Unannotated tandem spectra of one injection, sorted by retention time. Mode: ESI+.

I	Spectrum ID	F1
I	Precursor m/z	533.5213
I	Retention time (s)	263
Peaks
- 177.0497 / 487
- 215.0442 / 423
- 239.0430 / 556
- 250.9883 / 335
- 283.0712 / 354
- 295.0700 / 556
- 383.1678 / 612
- 445.2043 / 450
- 489.1795 / 999
- 515.1921 / 588

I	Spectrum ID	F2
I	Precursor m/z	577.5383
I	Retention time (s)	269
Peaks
- 215.0203 / 415
- 265.1215 / 261
- 283.1126 / 537
- 327.1464 / 319
- 339.1552 / 251
- 383.1767 / 282
- 427.2084 / 323
- 489.2747 / 367
- 533.2332 / 999
- 559.2393 / 232

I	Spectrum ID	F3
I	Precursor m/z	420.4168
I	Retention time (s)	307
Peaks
- 226.8271 / 999
- 228.8364 / 153
- 244.8269 / 301
- 251.0473 / 176
- 389.0880 / 124
- 401.1331 / 873
- 402.1073 / 219
- 403.0587 / 122
- 410.1557 / 343
- 411.1686 / 73

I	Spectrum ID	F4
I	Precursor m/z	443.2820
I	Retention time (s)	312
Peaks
- 353.1002 / 306
- 378.9241 / 295
- 407.0954 / 386
- 412.1089 / 392
- 413.0908 / 865
- 424.1635 / 652
- 425.1399 / 999
- 426.1411 / 786
- 427.1905 / 853
- 433.1691 / 517

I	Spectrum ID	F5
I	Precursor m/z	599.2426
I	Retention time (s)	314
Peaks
- 344.9540 / 284
- 536.9149 / 285
- 537.1855 / 275
- 540.0529 / 496
- 555.2603 / 999
- 579.1495 / 276
- 580.2301 / 601
- 581.0419 / 524
- 581.2602 / 578
- 581.9081 / 567

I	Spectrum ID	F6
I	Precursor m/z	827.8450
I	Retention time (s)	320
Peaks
- 291.0853 / 402
- 292.0789 / 57
- 559.2220 / 999
- 560.1799 / 294
- 561.1934 / 54

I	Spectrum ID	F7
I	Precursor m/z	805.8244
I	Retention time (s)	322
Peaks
- 269.1107 / 571
- 270.1324 / 124
- 381.1646 / 55
- 519.1914 / 115
- 537.2343 / 999
- 538.2168 / 188
- 649.2578 / 63
- 693.3427 / 92
- 787.3289 / 266
- 788.3472 / 69

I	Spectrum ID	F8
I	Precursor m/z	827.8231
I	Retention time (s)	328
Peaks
- 291.1256 / 401
- 292.0722 / 45
- 559.1838 / 999
- 560.1983 / 258
- 561.1967 / 59

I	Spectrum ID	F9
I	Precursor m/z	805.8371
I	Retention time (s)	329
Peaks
- 269.0909 / 588
- 270.0731 / 123
- 488.1273 / 140
- 537.2190 / 999
- 538.2444 / 218
- 650.1408 / 310
- 651.0612 / 100
- 693.3157 / 146
- 787.2509 / 381
- 788.4087 / 113

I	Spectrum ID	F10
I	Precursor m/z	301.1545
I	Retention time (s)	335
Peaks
- 156.1004 / 50
- 226.9922 / 50
- 245.0499 / 49
- 252.9916 / 54
- 256.1310 / 53
- 280.9961 / 66
- 281.1596 / 72
- 282.0648 / 83
- 283.0109 / 999
- 284.0384 / 205

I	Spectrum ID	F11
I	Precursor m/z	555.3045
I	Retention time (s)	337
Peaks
- 281.1927 / 337
- 434.0842 / 500
- 495.2142 / 353
- 511.1759 / 614
- 513.1266 / 317
- 536.0375 / 999
- 536.9611 / 561
- 537.2575 / 642
- 538.1598 / 409
- 538.9670 / 284

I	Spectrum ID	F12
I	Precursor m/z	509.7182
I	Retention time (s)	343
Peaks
- 247.1068 / 217
- 346.1536 / 986
- 410.1265 / 999
- 411.1194 / 211
- 428.1542 / 156
- 438.1124 / 464
- 445.2119 / 957
- 446.2122 / 259
- 481.1883 / 941
- 482.1793 / 171

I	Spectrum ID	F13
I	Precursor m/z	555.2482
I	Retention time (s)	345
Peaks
- 497.1490 / 465
- 509.1214 / 464
- 510.2324 / 730
- 511.2379 / 654
- 518.2617 / 497
- 536.1442 / 812
- 537.0579 / 800
- 537.2744 / 999
- 537.8611 / 819
- 538.0923 / 648

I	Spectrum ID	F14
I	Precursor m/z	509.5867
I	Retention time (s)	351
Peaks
- 346.2219 / 466
- 410.0501 / 600
- 411.0980 / 270
- 432.1477 / 643
- 445.1729 / 405
- 481.2202 / 549
- 490.1109 / 785
- 491.2195 / 999
- 492.1477 / 510
- 493.2463 / 569

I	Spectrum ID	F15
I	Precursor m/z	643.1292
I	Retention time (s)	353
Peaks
- 462.1441 / 181
- 504.0596 / 196
- 598.2888 / 270
- 599.2666 / 292
- 606.0575 / 151
- 623.1785 / 999
- 624.1506 / 388
- 625.1520 / 362
- 626.1486 / 374
- 641.2095 / 245

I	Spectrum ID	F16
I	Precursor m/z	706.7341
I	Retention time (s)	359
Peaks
- 366.2433 / 48
- 380.3450 / 53
- 398.2884 / 365
- 399.3731 / 74
- 560.3169 / 999
- 561.3043 / 297
- 561.4221 / 34
- 562.3533 / 97

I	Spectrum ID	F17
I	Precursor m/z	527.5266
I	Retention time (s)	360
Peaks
- 219.0610 / 240
- 247.1250 / 363
- 248.0531 / 176
- 281.1075 / 999
- 301.0816 / 125
- 346.1049 / 665
- 508.0759 / 175
- 509.1834 / 209
- 510.1335 / 116
- 511.2015 / 155

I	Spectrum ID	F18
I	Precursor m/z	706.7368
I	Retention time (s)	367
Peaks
- 355.0002 / 79
- 398.3299 / 427
- 399.3474 / 148
- 560.3412 / 999
- 561.3257 / 474
- 562.3206 / 101
- 661.2507 / 78
- 668.8647 / 80
- 675.0535 / 78
- 687.1682 / 99

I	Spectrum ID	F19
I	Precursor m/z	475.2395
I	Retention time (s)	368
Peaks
- 265.1605 / 308
- 283.1422 / 420
- 323.1648 / 575
- 341.1376 / 381
- 351.1727 / 423
- 421.2958 / 441
- 439.2378 / 479
- 455.1516 / 386
- 456.1977 / 274
- 457.2278 / 999

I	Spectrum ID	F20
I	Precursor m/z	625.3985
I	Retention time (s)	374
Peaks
- 364.0822 / 67
- 460.1664 / 91
- 462.1710 / 114
- 488.1363 / 999
- 489.1184 / 255
- 490.1389 / 46

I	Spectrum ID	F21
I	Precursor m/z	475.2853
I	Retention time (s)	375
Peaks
- 283.1494 / 333
- 297.1462 / 428
- 299.1077 / 266
- 421.1976 / 365
- 439.1636 / 598
- 455.2450 / 718
- 456.2781 / 563
- 457.2540 / 999
- 458.2099 / 339
- 459.2440 / 428

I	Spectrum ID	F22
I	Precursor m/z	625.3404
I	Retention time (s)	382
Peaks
- 460.1256 / 123
- 462.1119 / 132
- 487.1411 / 95
- 488.1233 / 999
- 489.0990 / 268
- 490.0800 / 101
- 565.9894 / 74
- 606.0988 / 89
- 607.0659 / 148
- 608.1476 / 102

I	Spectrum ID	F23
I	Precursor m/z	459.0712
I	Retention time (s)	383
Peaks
- 283.1362 / 169
- 285.1727 / 148
- 311.1727 / 161
- 387.1538 / 151
- 421.2456 / 450
- 423.2916 / 217
- 439.2278 / 999
- 440.2029 / 348
- 441.2357 / 648
- 442.2157 / 211

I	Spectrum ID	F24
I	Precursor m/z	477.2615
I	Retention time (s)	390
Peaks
- 241.1519 / 485
- 287.1354 / 742
- 325.1677 / 551
- 343.1398 / 570
- 371.1799 / 509
- 423.2628 / 635
- 441.2662 / 999
- 442.2307 / 352
- 457.2155 / 511
- 459.2422 / 804

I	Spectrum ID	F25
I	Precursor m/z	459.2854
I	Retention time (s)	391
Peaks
- 285.1444 / 245
- 301.1639 / 334
- 353.1999 / 116
- 423.2778 / 341
- 424.2333 / 110
- 439.2156 / 332
- 440.2553 / 222
- 441.2667 / 999
- 442.2170 / 231
- 443.2422 / 504

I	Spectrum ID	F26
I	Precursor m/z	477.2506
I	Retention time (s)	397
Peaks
- 285.1741 / 244
- 345.2187 / 210
- 401.2013 / 202
- 423.2762 / 274
- 439.2515 / 562
- 440.2727 / 243
- 441.2692 / 931
- 457.2437 / 999
- 458.2481 / 319
- 459.2287 / 679

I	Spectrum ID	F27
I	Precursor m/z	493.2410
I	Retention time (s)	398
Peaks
- 346.1448 / 597
- 394.1378 / 999
- 422.1187 / 291
- 429.1860 / 864
- 430.2351 / 274
- 457.2668 / 258
- 465.2200 / 862
- 474.2820 / 270
- 475.1825 / 358
- 476.1495 / 413

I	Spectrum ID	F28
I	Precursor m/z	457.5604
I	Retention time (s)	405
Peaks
- 281.0844 / 167
- 283.0821 / 141
- 285.1665 / 156
- 341.1579 / 152
- 369.1201 / 171
- 403.2298 / 145
- 421.2053 / 438
- 439.2406 / 999
- 440.2179 / 176
- 441.2474 / 836

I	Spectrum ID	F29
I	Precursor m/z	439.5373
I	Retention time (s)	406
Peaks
- 265.0748 / 119
- 267.1152 / 130
- 281.1776 / 128
- 283.0710 / 136
- 351.1318 / 137
- 393.2266 / 160
- 411.2797 / 164
- 421.2424 / 999
- 422.2788 / 302
- 423.2290 / 185

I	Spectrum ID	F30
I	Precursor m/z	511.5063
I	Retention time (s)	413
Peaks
- 166.0584 / 89
- 219.1430 / 294
- 247.0914 / 707
- 248.0562 / 89
- 265.0881 / 977
- 266.0629 / 123
- 301.1392 / 342
- 346.1259 / 999
- 347.1212 / 167
- 495.2076 / 430

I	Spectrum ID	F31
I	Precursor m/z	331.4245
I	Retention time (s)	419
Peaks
- 159.0804 / 36
- 175.0890 / 43
- 211.1503 / 41
- 253.1756 / 128
- 271.1473 / 162
- 277.1620 / 45
- 295.1788 / 159
- 312.1982 / 94
- 313.1835 / 999
- 314.1860 / 200

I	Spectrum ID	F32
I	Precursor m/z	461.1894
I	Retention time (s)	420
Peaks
- 265.1641 / 209
- 267.1732 / 95
- 269.1664 / 105
- 283.1460 / 138
- 285.1721 / 109
- 423.2194 / 111
- 441.2296 / 254
- 443.2888 / 999
- 444.2403 / 291
- 445.1908 / 142

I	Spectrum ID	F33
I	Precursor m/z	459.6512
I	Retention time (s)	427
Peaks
- 265.1448 / 119
- 285.1393 / 381
- 313.2162 / 195
- 343.1917 / 225
- 371.1670 / 343
- 423.2678 / 372
- 440.2283 / 119
- 441.2444 / 999
- 442.2691 / 212
- 443.2842 / 275

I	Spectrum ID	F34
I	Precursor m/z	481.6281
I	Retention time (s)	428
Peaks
- 365.1539 / 421
- 382.1186 / 444
- 410.1656 / 321
- 411.1284 / 633
- 436.1664 / 567
- 453.1803 / 999
- 462.1738 / 507
- 463.2482 / 411
- 464.1926 / 811
- 465.1950 / 713

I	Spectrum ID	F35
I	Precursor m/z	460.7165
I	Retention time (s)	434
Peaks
- 269.1608 / 452
- 285.1517 / 680
- 287.1216 / 398
- 309.2045 / 347
- 337.1544 / 345
- 355.1489 / 369
- 373.1956 / 340
- 425.2603 / 388
- 441.2421 / 934
- 443.2372 / 999

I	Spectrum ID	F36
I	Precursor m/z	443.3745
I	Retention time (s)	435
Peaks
- 285.1409 / 999
- 286.1347 / 314
- 287.1918 / 111
- 315.2060 / 182
- 337.1259 / 103
- 355.2075 / 257
- 373.2049 / 525
- 374.1752 / 106
- 425.2495 / 317
- 426.2578 / 102

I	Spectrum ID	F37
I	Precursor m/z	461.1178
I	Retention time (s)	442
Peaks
- 285.1407 / 288
- 313.1956 / 131
- 371.2408 / 157
- 423.2035 / 158
- 425.2815 / 203
- 441.2412 / 565
- 442.3250 / 173
- 443.2527 / 999
- 444.1883 / 229
- 445.1642 / 279

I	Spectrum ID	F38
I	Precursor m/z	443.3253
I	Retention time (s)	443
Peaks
- 285.1562 / 807
- 286.1937 / 187
- 313.1918 / 201
- 355.1874 / 187
- 371.1839 / 290
- 373.1925 / 280
- 423.2367 / 634
- 424.2547 / 359
- 425.2696 / 999
- 426.2517 / 383

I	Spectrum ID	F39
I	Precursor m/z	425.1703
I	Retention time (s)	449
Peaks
- 267.1897 / 427
- 269.1816 / 305
- 319.1589 / 229
- 337.1765 / 349
- 349.2057 / 163
- 355.1770 / 507
- 389.2072 / 227
- 405.1942 / 156
- 407.2457 / 999
- 408.2723 / 308

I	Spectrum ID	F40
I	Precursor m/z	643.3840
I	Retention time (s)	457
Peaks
- 421.1148 / 425
- 581.2372 / 450
- 599.2321 / 999
- 607.1177 / 473
- 623.3215 / 589
- 623.9901 / 495
- 624.2486 / 626
- 625.2196 / 755
- 626.2576 / 573
- 641.2618 / 398

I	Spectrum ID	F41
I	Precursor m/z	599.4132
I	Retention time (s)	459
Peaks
- 491.0027 / 157
- 555.1418 / 135
- 562.0598 / 131
- 563.1272 / 999
- 564.1423 / 379
- 565.0873 / 296
- 579.1797 / 192
- 580.0251 / 151
- 581.1055 / 314
- 582.2444 / 185

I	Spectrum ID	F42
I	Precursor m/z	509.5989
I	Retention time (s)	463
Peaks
- 301.1670 / 78
- 346.1423 / 292
- 362.1160 / 167
- 365.1773 / 71
- 410.1573 / 834
- 411.1217 / 215
- 464.1874 / 196
- 465.2339 / 73
- 481.2148 / 999
- 482.2460 / 368

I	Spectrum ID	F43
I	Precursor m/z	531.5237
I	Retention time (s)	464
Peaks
- 356.0558 / 164
- 404.1237 / 120
- 412.1532 / 112
- 431.2339 / 115
- 495.1351 / 137
- 503.2532 / 999
- 504.1905 / 266
- 512.4125 / 116
- 513.1895 / 277
- 514.1513 / 190

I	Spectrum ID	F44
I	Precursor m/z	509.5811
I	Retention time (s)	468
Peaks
- 301.1572 / 75
- 346.1421 / 232
- 347.1501 / 74
- 362.1382 / 147
- 410.1383 / 990
- 411.1183 / 253
- 464.2202 / 256
- 465.2534 / 73
- 481.2144 / 999
- 482.2116 / 320

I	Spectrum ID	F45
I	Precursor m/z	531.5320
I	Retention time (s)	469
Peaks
- 343.2743 / 343
- 425.0272 / 260
- 485.1553 / 289
- 488.9489 / 272
- 489.8801 / 275
- 503.2117 / 998
- 504.2066 / 999
- 505.2077 / 259
- 512.2919 / 543
- 513.1841 / 651

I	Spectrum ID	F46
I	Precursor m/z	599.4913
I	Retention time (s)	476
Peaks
- 537.1074 / 338
- 540.1276 / 309
- 553.0463 / 290
- 555.1676 / 999
- 565.2336 / 396
- 566.0190 / 354
- 579.9468 / 548
- 580.3110 / 420
- 581.3397 / 992
- 582.1158 / 470

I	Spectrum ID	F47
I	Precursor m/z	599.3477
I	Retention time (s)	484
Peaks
- 436.1213 / 308
- 535.0953 / 320
- 555.2442 / 825
- 556.1819 / 268
- 562.2585 / 345
- 579.2861 / 469
- 580.2548 / 941
- 581.2145 / 999
- 582.2441 / 430
- 583.1023 / 365

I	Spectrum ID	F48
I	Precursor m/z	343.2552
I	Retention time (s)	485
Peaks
- 200.0256 / 47
- 227.0992 / 150
- 229.0818 / 139
- 230.0813 / 43
- 240.1625 / 999
- 241.2529 / 38
- 284.0991 / 38
- 323.1490 / 175
- 324.2032 / 159
- 325.1151 / 87

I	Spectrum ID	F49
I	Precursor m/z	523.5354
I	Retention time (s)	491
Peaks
- 315.2054 / 90
- 360.1450 / 261
- 376.2084 / 137
- 410.1458 / 405
- 411.1509 / 133
- 424.1544 / 570
- 425.1385 / 129
- 478.2077 / 166
- 495.2468 / 999
- 496.2292 / 356

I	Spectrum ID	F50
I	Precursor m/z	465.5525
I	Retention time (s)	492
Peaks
- 318.0959 / 286
- 319.1208 / 69
- 320.1577 / 39
- 366.1126 / 440
- 367.1737 / 47
- 394.0699 / 72
- 420.1848 / 230
- 421.1150 / 59
- 437.1683 / 999
- 438.2005 / 166

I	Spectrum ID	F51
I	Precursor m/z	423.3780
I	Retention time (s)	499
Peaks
- 251.0846 / 742
- 295.0213 / 333
- 295.2134 / 413
- 351.0712 / 380
- 369.0894 / 999
- 370.0478 / 248
- 391.1005 / 244
- 404.1154 / 375
- 405.2939 / 632
- 417.7408 / 208

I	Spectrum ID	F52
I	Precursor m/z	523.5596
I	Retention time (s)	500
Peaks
- 360.1577 / 302
- 376.1684 / 96
- 410.1686 / 290
- 411.1310 / 81
- 424.1770 / 400
- 425.0999 / 141
- 478.2915 / 171
- 495.2142 / 999
- 496.2464 / 185
- 505.1872 / 83

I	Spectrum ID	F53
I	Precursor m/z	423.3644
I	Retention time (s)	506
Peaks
- 229.0909 / 277
- 251.1233 / 389
- 295.1509 / 363
- 324.3540 / 341
- 351.1094 / 314
- 369.1038 / 529
- 404.1290 / 340
- 405.1801 / 999
- 406.1698 / 433
- 407.2382 / 255

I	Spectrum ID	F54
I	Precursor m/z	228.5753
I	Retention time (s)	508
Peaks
- 100.0499 / 257
- 155.0532 / 290
- 186.8582 / 171
- 190.9681 / 334
- 191.1090 / 210
- 192.1475 / 420
- 193.1462 / 256
- 195.0844 / 340
- 197.0529 / 160
- 209.1062 / 999

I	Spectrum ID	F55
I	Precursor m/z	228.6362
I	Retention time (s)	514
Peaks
- 122.1094 / 174
- 123.1241 / 167
- 135.0648 / 262
- 146.8656 / 256
- 150.9056 / 202
- 186.8970 / 227
- 189.0529 / 182
- 191.1593 / 400
- 209.1832 / 999
- 216.9602 / 609

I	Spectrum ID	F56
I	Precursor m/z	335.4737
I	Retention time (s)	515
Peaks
- 109.1422 / 254
- 151.9905 / 262
- 189.0840 / 232
- 233.0809 / 999
- 234.1723 / 284
- 299.1434 / 233
- 300.1158 / 230
- 316.1788 / 360
- 317.1039 / 948
- 318.2851 / 222

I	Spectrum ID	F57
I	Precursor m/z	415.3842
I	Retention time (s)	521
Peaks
- 119.1032 / 999
- 120.1530 / 111
- 127.0611 / 68
- 133.0580 / 151
- 251.0916 / 47
- 277.0125 / 84
- 295.0257 / 293
- 296.0054 / 69
- 397.1404 / 203
- 398.1217 / 62

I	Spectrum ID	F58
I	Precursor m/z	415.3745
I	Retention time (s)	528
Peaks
- 117.1363 / 49
- 119.1251 / 999
- 126.9520 / 64
- 133.0387 / 179
- 247.0114 / 50
- 259.1260 / 60
- 277.0688 / 109
- 295.0256 / 344
- 397.1809 / 151
- 398.1554 / 60

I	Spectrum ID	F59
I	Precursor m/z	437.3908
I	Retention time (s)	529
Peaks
- 243.0150 / 92
- 292.0301 / 97
- 303.0892 / 999
- 391.0501 / 113
- 407.2583 / 113
- 417.2426 / 101
- 418.1864 / 132
- 419.1994 / 217
- 420.1042 / 114
- 421.0952 / 110

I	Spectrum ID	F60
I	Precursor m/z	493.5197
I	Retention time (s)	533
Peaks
- 301.1902 / 106
- 346.1511 / 266
- 347.1917 / 72
- 349.1403 / 76
- 394.1361 / 902
- 395.1523 / 233
- 448.1999 / 185
- 449.2266 / 70
- 465.2621 / 999
- 466.2248 / 208

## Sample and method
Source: Fungi
MS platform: amaZon X
Study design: Crude extracts of many fungal strains isolated from plant root endosphere were profiled by UPLC-ESI-MS/MS for chemotaxonomy. Each run is a different strain in pure culture.
Preparation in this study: Crude extracts of fungal strains in pure culture analysed by UPLC-ESI-MS/MS on an amaZon X ion trap.
Material: crude extract of pure fungal culture
Method: UPLC-ESI-MS/MS, amaZon X
Setting: root endosphere isolate
Title: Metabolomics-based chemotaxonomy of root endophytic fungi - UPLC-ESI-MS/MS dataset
